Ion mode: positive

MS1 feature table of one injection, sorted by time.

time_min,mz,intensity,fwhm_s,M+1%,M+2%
18.05,145.932,2.4e1,4,-,-
18.05,291.860,1.5e1,5,-,-
18.05,144.937,1.4e1,7,-,-
18.05,406.785,1.2e1,3,-,-
18.05,206.435,1.1e1,4,-,-
18.05,176.973,1.1e1,5,-,-
18.05,456.764,1.0e1,5,-,-
18.06,236.947,2.1e1,12,-,-
18.06,492.719,1.3e1,3,-,-
18.06,117.932,1.3e1,7,-,-
18.06,301.839,1.2e1,5,-,-
18.06,532.684,9.8e0,3,-,-
18.07,129.951,1.4e1,5,-,-
18.07,462.749,1.0e1,3,-,-
18.08,165.450,4.7e1,18,-,-
18.08,652.641,1.5e1,3,-,-
18.08,186.420,1.1e1,7,-,-
18.08,418.783,1.0e1,5,-,-
18.08,127.966,1.0e1,4,-,-
18.09,115.966,4.1e1,17,-,-
18.09,126.963,1.9e1,6,-,-
18.10,125.968,1.3e1,4,-,-
18.10,151.958,9.4e0,3,-,-
18.11,406.795,9.3e0,4,-,-
18.12,145.938,3.8e1,2,-,-
18.12,247.869,1.3e1,5,-,-
18.12,165.985,1.1e1,6,-,-
18.12,137.964,1.0e1,5,-,-
18.13,410.773,2.7e1,9,-,-
18.13,260.878,1.4e1,3,-,-
18.14,104.958,1.1e1,6,-,-
18.15,338.847,4.6e1,9,-,-
18.15,256.896,1.6e1,8,-,-
18.16,145.933,2.9e1,4,-,-
18.16,153.946,1.4e1,6,-,-
18.16,131.971,1.9e1,9,-,-
18.17,171.993,2.5e1,6,-,-
18.17,166.451,9.1e0,6,-,-
18.18,408.789,3.4e1,10,-,-
18.18,144.933,1.5e1,13,-,-
18.18,117.961,1.4e1,6,-,-
18.18,336.871,1.3e1,3,-,-
18.18,361.799,1.2e1,7,-,-
18.19,415.754,1.6e1,5,-,-
18.19,117.933,1.6e1,3,-,-
18.20,263.865,3.8e1,11,-,-
18.21,275.895,1.7e1,3,-,-
18.21,414.744,2.9e1,6,-,-
18.22,338.839,3.6e1,5,-,-
18.22,140.997,1.7e1,4,-,-
18.22,415.754,1.6e1,5,-,-
18.23,144.937,1.8e1,7,-,-
18.23,385.817,1.5e1,4,-,-
18.23,153.945,1.1e1,2,-,-
18.24,169.979,1.8e1,4,-,-
18.24,339.849,1.1e1,9,-,-
18.26,145.933,3.9e1,8,-,-
18.27,287.887,4.7e1,4,-,-
18.27,137.970,1.2e1,5,-,-
18.27,156.966,1.0e1,3,-,-
18.28,218.868,1.3e1,4,-,-
18.28,184.980,1.3e1,3,-,-
18.28,131.930,9.5e0,9,-,-
18.30,410.782,1.1e1,5,-,-
18.30,146.938,1.1e1,4,-,-
18.31,182.989,4.7e1,6,-,-
18.31,263.869,3.6e1,17,-,-
18.31,334.872,2.3e1,3,-,-
18.31,100.932,9.1e0,6,-,-
18.34,111.973,3.6e1,4,-,-
18.35,310.847,3.2e1,6,-,-
18.35,234.950,2.1e1,4,-,-
18.37,235.873,1.7e1,9,-,-
18.37,453.767,1.2e1,7,-,-
18.38,139.023,1.2e1,6,-,-
18.38,276.893,1.5e1,7,-,-
18.39,114.966,3.5e1,5,-,-
18.40,126.967,1.7e1,3,-,-
18.41,236.946,1.1e1,6,-,-
18.41,149.955,1.1e1,4,-,-
18.42,338.843,3.4e1,5,-,-
18.42,171.998,1.0e1,4,-,-
18.43,111.026,1.4e1,9,-,-
18.43,153.944,1.0e1,6,-,-
18.43,184.991,1.6e1,6,-,-
18.43,138.971,1.2e1,3,-,-
18.44,139.964,4.9e1,6,-,-
18.44,112.958,1.9e1,9,-,-
18.44,145.963,1.2e1,5,-,-
18.45,145.938,3.9e1,5,-,-
18.45,111.972,3.4e1,4,-,-
18.45,117.938,2.6e1,11,-,-
18.45,146.939,2.0e1,10,-,-
18.48,100.932,1.7e1,6,-,-
18.48,293.847,1.6e1,5,-,-
18.48,156.970,1.3e1,6,-,-
18.49,145.933,3.9e1,5,-,-
18.50,182.984,3.7e1,7,-,-
18.50,235.879,1.3e1,5,-,-
18.51,143.959,4.7e1,6,-,-
